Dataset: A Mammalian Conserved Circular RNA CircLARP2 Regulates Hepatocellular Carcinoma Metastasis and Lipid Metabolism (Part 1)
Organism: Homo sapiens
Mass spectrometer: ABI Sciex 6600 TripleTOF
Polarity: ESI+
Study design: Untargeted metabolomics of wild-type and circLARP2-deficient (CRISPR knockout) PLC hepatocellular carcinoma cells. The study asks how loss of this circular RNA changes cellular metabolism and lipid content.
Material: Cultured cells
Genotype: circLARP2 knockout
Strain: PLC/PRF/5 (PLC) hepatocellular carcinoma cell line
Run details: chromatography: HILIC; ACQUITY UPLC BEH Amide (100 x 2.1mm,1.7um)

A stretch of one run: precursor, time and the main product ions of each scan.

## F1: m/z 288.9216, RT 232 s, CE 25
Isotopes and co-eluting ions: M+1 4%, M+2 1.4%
strong (>30%): 90.9769 220.9341
weak (<5%): 288.9222

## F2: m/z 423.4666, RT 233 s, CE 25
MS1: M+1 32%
strong (>30%): 423.4661
weak (<5%): 90.9767 149.0232 383.2616

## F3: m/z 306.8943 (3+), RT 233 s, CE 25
strong (>30%): 90.9769
medium (5-30%): 238.9065 158.9638 216.8988 260.8860
weak (<5%): 289.1801 266.8933 95.0859 109.1016 81.0699 261.1837 289.1469 107.9672 436.1947 271.1687 121.1018 301.8250 92.6689

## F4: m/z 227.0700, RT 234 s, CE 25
strong (>30%): 90.9770
medium (5-30%): 84.9601 143.9966 158.9638 125.9861 163.0275
weak (<5%): 167.0128 102.9704 184.0994 186.0435 162.0074 125.0962 189.1116 191.1063 145.0169 97.1013 95.0858 81.0702

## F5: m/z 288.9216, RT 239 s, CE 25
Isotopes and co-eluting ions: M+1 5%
strong (>30%): 90.9769 220.9341
weak (<5%): 288.9208

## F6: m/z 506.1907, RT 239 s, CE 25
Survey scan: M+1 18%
strong (>30%): 90.9770 433.1613 221.9192
medium (5-30%): 220.9346 288.9225 208.9112 301.8336 506.1866 437.9383
weak (<5%): 488.4812 191.9086 250.2508 476.1909 307.2581 86.0963 269.8636 280.2599 80.9484

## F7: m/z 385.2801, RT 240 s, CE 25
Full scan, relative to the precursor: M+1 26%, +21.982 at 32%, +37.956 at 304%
strong (>30%): 385.2791
medium (5-30%): 161.0292
weak (<5%): 357.2838 90.9768 319.2686 316.8693 232.9291 133.0341 343.2478 95.0857 250.9386 81.0705 266.8904 82.9457

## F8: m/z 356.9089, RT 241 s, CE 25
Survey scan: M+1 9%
strong (>30%): 220.9341 90.9769 288.9212
weak (<5%): 158.9635 82.9449 287.0080 95.0859 180.0077 100.8923

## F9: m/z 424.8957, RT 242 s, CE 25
strong (>30%): 220.9341 379.2514 288.9212 90.9769
medium (5-30%): 131.0009 112.9907 356.8491 95.0855 323.2240
weak (<5%): 133.1007 80.9481 85.1014 215.9316 301.8226 149.0107 158.9626 226.9505 374.8590

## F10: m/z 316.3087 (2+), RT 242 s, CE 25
strong (>30%): 492.4736 232.9279 140.1432 250.9383
medium (5-30%): 493.4758 518.4910 266.8926 270.9062 252.8956 214.9177 519.4927 255.9439 279.7641 235.2061 273.9548 155.0703
weak (<5%): 90.9767 214.5329

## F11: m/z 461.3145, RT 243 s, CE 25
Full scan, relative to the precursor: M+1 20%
strong (>30%): 324.8917 415.2073 401.2558 355.2519
medium (5-30%): 90.9768 256.9062 392.8802 420.2309 80.9482 423.2381 301.8216 339.2861 274.9173 119.0855 194.9350 373.2603 262.9244 191.0214

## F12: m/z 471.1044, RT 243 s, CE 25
strong (>30%): 471.1047 172.1151
medium (5-30%): 116.0529 220.9345 90.9770 288.9207 425.2428 286.0344 294.8806
weak (<5%): 362.8670 413.2094 301.8220 262.9216 80.9481 128.1426 282.9048 177.1642 310.1832

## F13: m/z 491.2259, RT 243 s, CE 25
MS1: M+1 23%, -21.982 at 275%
strong (>30%): 423.2383
medium (5-30%): 90.9770 422.8018
weak (<5%): 463.2313 80.9483 217.9504 220.9346 485.8107 423.8020 241.0895

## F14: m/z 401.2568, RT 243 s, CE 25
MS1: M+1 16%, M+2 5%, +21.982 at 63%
strong (>30%): 355.2510 401.2569 373.2616
medium (5-30%): 299.2256 396.2770
weak (<5%): 317.2351 98.9753 90.9768 337.2407 80.9480 359.0282 116.9857 112.9910 82.9453 382.1590 76.9481

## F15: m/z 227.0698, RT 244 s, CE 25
strong (>30%): 90.9769
medium (5-30%): 84.9600 143.9965 158.9638 125.9861 163.0271
weak (<5%): 102.9705 167.0120 184.0989 191.1059 162.0071 125.0957 186.0429 168.9635 189.1110 209.1528 210.1840 167.0693

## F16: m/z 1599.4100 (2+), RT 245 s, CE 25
strong (>30%): 586.3034 301.8170
medium (5-30%): 1126.2371 795.8439 1716.1323 587.3093 89.1292 301.9166 136.8540 165.1871 102.9668

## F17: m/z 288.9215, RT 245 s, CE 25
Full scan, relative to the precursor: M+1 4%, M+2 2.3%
strong (>30%): 90.9769 220.9341
weak (<5%): 288.9210 261.9619

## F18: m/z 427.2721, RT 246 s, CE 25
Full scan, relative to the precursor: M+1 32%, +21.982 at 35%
strong (>30%): 381.2668
medium (5-30%): 427.2721 325.2414 90.9769
weak (<5%): 220.9341 422.2931 307.2309 363.2557 98.9755 203.1278 80.9480 288.9217

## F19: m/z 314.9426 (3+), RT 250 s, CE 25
strong (>30%): 268.9109 250.9001 203.1272 259.1901
medium (5-30%): 298.2450 246.8594 90.9771 264.8693 280.2346 232.8905 273.9163 291.9272 184.8889 139.1115 185.1167 224.9214 121.1015 206.9111

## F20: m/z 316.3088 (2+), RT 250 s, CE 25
strong (>30%): 492.4739 232.9276 250.9382 140.1433
medium (5-30%): 266.8926 493.4758 518.4877 270.9064 252.8967 214.9168 255.9442 155.0695 519.4908 90.9769 204.1308 273.9548 235.2037 279.7640

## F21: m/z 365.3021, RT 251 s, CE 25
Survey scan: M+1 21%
strong (>30%): 365.3016
weak (<5%): 90.9768 80.9480 109.1011 301.8217 203.0523

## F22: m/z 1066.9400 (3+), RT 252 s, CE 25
strong (>30%): 586.3087 587.3102 159.0916
medium (5-30%): 699.3895 86.0970 958.5045 214.4634 1057.5723 770.4304 301.8156 700.3879 214.4852 959.5001 1299.7267 950.5444 1574.1232 871.0275 768.8222

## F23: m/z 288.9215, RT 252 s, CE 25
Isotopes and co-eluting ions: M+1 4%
strong (>30%): 90.9770 220.9341
weak (<5%): 288.9216

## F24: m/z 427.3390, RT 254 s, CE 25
strong (>30%): 427.3382 381.2669
weak (<5%): 325.2415 161.0295 90.9772 422.2941 203.1276 80.9480 307.2301 220.9344 399.2804 288.9201

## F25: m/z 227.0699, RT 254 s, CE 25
strong (>30%): 90.9770
medium (5-30%): 84.9601 143.9966 158.9639 125.9862 163.0275
weak (<5%): 167.0128 102.9706 184.0994 125.0960 186.0437 162.0071 191.1051 189.1114 120.9806 137.1326 209.1531 145.0170

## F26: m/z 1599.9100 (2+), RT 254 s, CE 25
strong (>30%): 586.3066 587.3094 215.9185 301.2120
medium (5-30%): 301.8220 175.1152 2914.3376 701.3941 286.0092 95.7913 96.7988

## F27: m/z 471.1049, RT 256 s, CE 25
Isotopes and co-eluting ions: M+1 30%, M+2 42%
strong (>30%): 471.1046
medium (5-30%): 172.1147 220.9341 288.9211 90.9766 116.0529 294.8796 286.0348 362.8648 205.0961
weak (<5%): 188.0703 215.1116 80.9483 159.0908 301.8172 329.1754 128.1436 137.1752

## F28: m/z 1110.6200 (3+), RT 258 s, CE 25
strong (>30%): 586.3071 587.3096
medium (5-30%): 159.0914 699.3902 301.8349 86.0967 958.5084 214.5181 871.4656 1298.7101 959.5109 1057.5773 672.3835 2252.5068 781.4350 1555.1605 1807.9849 2716.7859

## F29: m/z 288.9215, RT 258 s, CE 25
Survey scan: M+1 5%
strong (>30%): 90.9769 220.9341
weak (<5%): 288.9216 261.9604

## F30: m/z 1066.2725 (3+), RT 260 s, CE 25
strong (>30%): 586.3071 159.0917
medium (5-30%): 301.8339 214.2621 699.3884 770.4296 86.0969 214.2829 587.3191 958.5082 975.3391 3073.0413 323.9756 1148.1045 296.9355 111.0793 287.3752 261.1581
